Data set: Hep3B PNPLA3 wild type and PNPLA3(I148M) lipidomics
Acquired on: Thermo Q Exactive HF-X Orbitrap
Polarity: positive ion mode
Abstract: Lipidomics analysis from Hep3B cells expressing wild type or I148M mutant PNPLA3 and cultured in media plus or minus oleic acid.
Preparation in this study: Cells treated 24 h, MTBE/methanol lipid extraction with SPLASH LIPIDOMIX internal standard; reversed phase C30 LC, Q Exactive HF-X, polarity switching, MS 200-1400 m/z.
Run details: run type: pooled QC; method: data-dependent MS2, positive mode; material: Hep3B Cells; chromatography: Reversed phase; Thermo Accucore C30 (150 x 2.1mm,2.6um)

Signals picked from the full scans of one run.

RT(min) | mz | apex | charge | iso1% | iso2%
12.81 | 1623.2120 | 7.3e5 | - | - | -
12.81 | 759.6267 | 7.2e5 | - | - | -
12.81 | 740.5194 | 6.4e5 | - | - | -
12.81 | 607.5562 | 5.2e5 | - | - | -
12.82 | 1897.4307 | 6.3e5 | - | - | -
12.83 | 756.5520 | 1.2e6 | 1 | 64 | -
12.83 | 839.6243 | 6.6e5 | - | - | -
12.83 | 1884.4212 | 6.3e5 | - | - | -
12.84 | 724.1956 | 8.8e5 | - | - | -
12.84 | 815.5619 | 8.2e5 | - | - | -
12.84 | 1000.8996 | 7.9e5 | - | - | -
12.84 | 1622.2091 | 6.0e5 | - | - | -
12.84 | 824.5559 | 5.9e5 | - | - | -
12.84 | 1898.9334 | 5.7e5 | - | - | -
12.84 | 1534.1625 | 1.1e6 | - | - | -
12.84 | 824.6158 | 7.0e5 | - | - | -
12.84 | 725.2092 | 4.8e5 | - | - | -
12.85 | 1028.9321 | 2.3e6 | 1 | 69 | -
12.85 | 712.9457 | 9.6e5 | - | - | -
12.85 | 1876.9091 | 7.8e5 | - | - | -
12.85 | 1518.1431 | 7.4e5 | - | - | -
12.86 | 1570.1758 | 1.1e6 | - | - | -
12.86 | 1001.9042 | 6.7e5 | - | - | -
12.86 | 1911.4408 | 6.3e5 | - | - | -
12.86 | 1898.4264 | 5.7e5 | - | - | -
12.87 | 302.7889 | 1.4e6 | - | - | -
12.87 | 666.6004 | 5.3e5 | - | - | -
12.88 | 1889.9152 | 1.1e6 | 1 | 54 | -
12.88 | 1901.9179 | 7.6e5 | 2 | 138 | -
12.88 | 1876.4040 | 7.3e5 | 1 | 90 | -
12.88 | 1056.9632 | 5.4e5 | - | - | -
12.88 | 1571.1789 | 1.2e6 | - | - | -
12.88 | 643.5657 | 9.4e5 | - | - | -
12.88 | 1511.0873 | 5.3e5 | - | - | -
12.88 | 1923.4479 | 5.3e5 | - | - | -
12.89 | 1596.1927 | 1.8e6 | 1 | 139 | 63
12.89 | 786.7338 | 6.2e5 | - | - | -
12.89 | 780.5537 | 4.8e5 | - | - | -
12.89 | 765.5455 | 4.8e5 | - | - | -
12.90 | 1868.3891 | 7.3e5 | 2 | 142 | -
12.90 | 339.2890 | 5.8e5 | - | - | -
12.90 | 1888.9056 | 5.6e5 | 2 | 179 | -
12.90 | 1496.6142 | 5.2e5 | - | - | -
12.91 | 1890.4147 | 9.7e5 | - | - | -
12.91 | 214.5879 | 7.6e5 | - | - | -
12.91 | 824.6153 | 7.5e5 | - | - | -
12.91 | 1510.1207 | 7.2e5 | - | - | -
12.91 | 1488.9917 | 6.2e5 | - | - | -
12.91 | 762.5490 | 5.6e5 | - | - | -
12.91 | 1855.8850 | 5.5e5 | - | - | -
12.91 | 1599.1990 | 4.8e5 | - | - | -
12.91 | 1880.8911 | 7.4e5 | 2 | 134 | -
12.92 | 963.9045 | 2.0e6 | 1 | 69 | 29
12.92 | 766.5356 | 1.6e6 | 1 | 57 | -
12.92 | 1860.3759 | 8.0e5 | 2 | 205 | -
12.92 | 744.1678 | 5.0e5 | - | - | -
12.93 | 308.2945 | 9.4e5 | - | - | -
12.93 | 817.6417 | 7.4e5 | - | - | -
12.93 | 1488.5987 | 5.2e5 | - | - | -
12.94 | 786.6663 | 1.6e6 | - | - | -
12.94 | 803.9018 | 7.8e5 | - | - | -
12.94 | 1893.3966 | 6.5e5 | 1 | 93 | -
12.94 | 599.2280 | 4.5e5 | - | - | -
12.94 | 1506.0342 | 4.2e5 | - | - | -
12.94 | 740.6389 | 4.2e5 | - | - | -
12.95 | 751.5379 | 1.7e6 | - | - | -
12.95 | 739.6468 | 1.5e6 | - | - | -
12.95 | 302.7937 | 1.3e6 | - | - | -
12.95 | 817.3831 | 7.1e5 | - | - | -
12.95 | 832.5813 | 6.4e5 | - | - | -
12.95 | 797.5789 | 1.0e6 | - | - | -
12.95 | 764.5427 | 8.6e5 | - | - | -
12.95 | 1872.3736 | 5.2e5 | 2 | 156 | -
12.95 | 818.3965 | 5.1e5 | - | - | -
12.95 | 788.6498 | 5.0e5 | - | - | -
12.95 | 1901.4102 | 4.9e5 | - | - | -
12.96 | 1581.1657 | 1.5e6 | 1 | 66 | -
12.96 | 866.5887 | 1.1e6 | 1 | 44 | -
12.96 | 302.7850 | 9.8e5 | - | - | -
12.96 | 1892.8954 | 6.8e5 | 1 | 114 | -
12.96 | 1913.9167 | 4.5e5 | 2 | 175 | -
12.96 | 732.5869 | 3.8e5 | - | - | -
12.96 | 538.5383 | 3.8e5 | - | - | -
12.97 | 1521.6200 | 5.2e5 | - | - | -
12.97 | 1938.9176 | 4.1e5 | - | - | -
12.97 | 1884.3735 | 4.0e5 | - | - | -
12.98 | 1056.9637 | 6.8e5 | - | - | -
12.98 | 654.5525 | 1.7e6 | 1 | 25 | -
12.98 | 1904.8917 | 7.2e5 | - | - | -
12.98 | 1512.6006 | 3.8e5 | - | - | -
12.99 | 1487.0878 | 1.5e6 | - | - | -
12.99 | 1918.3980 | 8.4e5 | - | - | -
12.99 | 1535.1020 | 7.4e5 | - | - | -
12.99 | 1896.8758 | 6.3e5 | - | - | -
13.00 | 816.5748 | 1.8e6 | 1 | 49 | -
13.00 | 1029.9343 | 1.7e6 | 1 | 37 | -
13.00 | 1908.8787 | 1.5e6 | 1 | 49 | -
13.00 | 1917.8967 | 7.8e5 | - | - | -
13.00 | 1585.1217 | 6.9e5 | - | - | -
13.00 | 1001.9045 | 6.8e5 | - | - | -
13.01 | 1578.1468 | 2.5e6 | 1 | 100 | 92
13.01 | 1524.6001 | 9.5e5 | - | - | -
13.01 | 1909.3777 | 9.1e5 | - | - | -
13.01 | 986.8847 | 7.9e5 | - | - | -
13.01 | 1057.9664 | 5.5e5 | - | - | -
13.01 | 809.6526 | 4.3e5 | - | - | -
13.02 | 579.5342 | 1.4e6 | 1 | 34 | -
13.02 | 1525.1002 | 7.8e5 | - | - | -
13.02 | 1907.8678 | 7.5e5 | - | - | -
13.02 | 1895.8718 | 4.6e5 | - | - | -
13.02 | 537.5348 | 8.3e5 | - | - | -
13.02 | 666.6002 | 6.1e5 | - | - | -
13.02 | 1940.9007 | 6.1e5 | 1 | 99 | 104
13.02 | 769.9447 | 4.5e5 | - | - | -
13.03 | 763.3593 | 2.2e6 | - | - | -
13.03 | 302.7884 | 1.1e6 | - | - | -
13.03 | 341.3048 | 9.5e5 | - | - | -
13.03 | 1541.1205 | 7.6e5 | - | - | -
13.03 | 1545.6234 | 7.2e5 | - | - | -
13.03 | 764.3493 | 5.9e5 | - | - | -
13.03 | 776.8470 | 5.9e5 | - | - | -
13.03 | 754.6154 | 4.1e5 | - | - | -
13.04 | 1931.8811 | 1.5e6 | - | - | -
13.04 | 1908.3759 | 1.2e6 | - | - | -
13.04 | 631.5652 | 1.1e6 | 1 | 57 | -
13.04 | 214.5872 | 8.9e5 | - | - | -
13.04 | 1502.1153 | 7.2e5 | 1 | 108 | -
13.04 | 1604.1614 | 6.5e5 | 1 | 101 | -
13.04 | 793.5644 | 6.1e5 | - | - | -
13.04 | 1916.3873 | 5.9e5 | - | - | -
13.04 | 330.2786 | 5.6e5 | - | - | -
13.04 | 842.6476 | 4.5e5 | - | - | -
13.05 | 775.8266 | 2.2e6 | - | - | -
13.05 | 1919.8754 | 1.9e6 | 2 | 177 | -
13.05 | 1929.3991 | 1.1e6 | 1 | 78 | -
13.05 | 1933.8849 | 9.3e5 | 1 | 72 | -
13.05 | 1942.3972 | 8.2e5 | 1 | 49 | 75
13.05 | 768.9383 | 7.2e5 | - | - | -
13.05 | 1916.8946 | 5.7e5 | 2 | 154 | -
13.05 | 1550.1200 | 5.6e5 | 1 | 98 | -
13.05 | 632.1524 | 5.6e5 | - | - | -
13.05 | 1554.8583 | 5.6e5 | - | - | -
13.05 | 965.9125 | 4.5e5 | - | - | -
13.05 | 1553.8352 | 4.4e5 | - | - | -
13.06 | 663.4523 | 4.7e5 | - | - | -
13.06 | 1943.8911 | 4.3e5 | 2 | 142 | -
13.06 | 769.6223 | 1.3e6 | - | - | -
13.06 | 1929.8974 | 1.0e6 | 1 | 110 | -
13.06 | 1561.1112 | 9.7e5 | - | - | -
13.06 | 841.6418 | 6.6e5 | - | - | -
13.06 | 908.6208 | 5.5e5 | - | - | -
13.06 | 622.9679 | 4.9e5 | - | - | -
13.06 | 1589.1337 | 4.7e5 | - | - | -
13.06 | 768.1485 | 4.6e5 | - | - | -
13.06 | 1577.1460 | 4.6e5 | - | - | -
13.06 | 1518.6607 | 4.1e5 | 1 | 137 | -
13.07 | 1536.6006 | 1.3e6 | 1 | 57 | -
13.07 | 1931.3813 | 1.2e6 | 1 | 122 | 69
13.07 | 768.4230 | 8.3e5 | - | - | -
13.07 | 1932.8831 | 8.1e5 | - | - | -
13.07 | 1546.6246 | 6.8e5 | - | - | -
13.07 | 1547.6040 | 5.6e5 | 2 | 111 | -
13.07 | 534.5237 | 4.7e5 | - | - | -
13.07 | 1057.9669 | 4.4e5 | - | - | -
13.07 | 1549.1035 | 3.3e5 | - | - | -
13.08 | 1565.1249 | 9.1e5 | - | - | -
13.08 | 1005.8552 | 3.4e5 | - | - | -
13.09 | 820.5838 | 2.2e6 | 1 | 56 | 16
13.09 | 1486.0828 | 1.6e6 | - | - | -
13.09 | 733.6206 | 1.4e6 | 1 | 46 | -
13.09 | 780.1970 | 1.1e6 | - | - | -
13.09 | 1545.1153 | 7.9e5 | - | - | -
13.09 | 768.6833 | 6.8e5 | - | - | -
13.09 | 1517.1305 | 5.8e5 | - | - | -
13.09 | 706.5378 | 5.8e5 | - | - | -
13.09 | 313.2734 | 4.4e5 | - | - | -
13.09 | 806.5678 | 3.9e5 | - | - | -
13.09 | 658.5398 | 1.9e6 | 1 | 55 | -
13.09 | 1520.1617 | 4.6e5 | - | - | -
13.09 | 657.5814 | 3.9e5 | - | - | -
13.10 | 1588.1295 | 5.5e5 | - | - | -
13.10 | 658.5102 | 2.7e5 | - | - | -
13.11 | 760.6649 | 4.6e5 | - | - | -
13.11 | 1552.1336 | 3.7e5 | - | - | -
13.11 | 538.5385 | 2.6e5 | - | - | -
13.12 | 1584.1183 | 6.7e5 | - | - | -
13.12 | 655.5576 | 5.0e5 | - | - | -
13.12 | 540.5343 | 4.4e5 | - | - | -
13.12 | 1576.1403 | 3.5e5 | - | - | -
13.12 | 788.0685 | 3.1e5 | - | - | -
13.13 | 867.5938 | 2.5e5 | - | - | -
13.13 | 778.5647 | 2.4e5 | - | - | -
13.13 | 734.5296 | 2.0e5 | - | - | -
13.13 | 339.2890 | 4.9e5 | - | - | -
13.13 | 815.6241 | 4.9e5 | - | - | -
13.13 | 1544.1433 | 2.5e5 | - | - | -
13.13 | 888.6468 | 1.8e5 | - | - | -
13.14 | 516.5138 | 1.8e5 | - | - | -
13.15 | 667.5287 | 5.7e5 | 1 | 38 | -
13.15 | 570.4575 | 3.2e5 | - | - | -
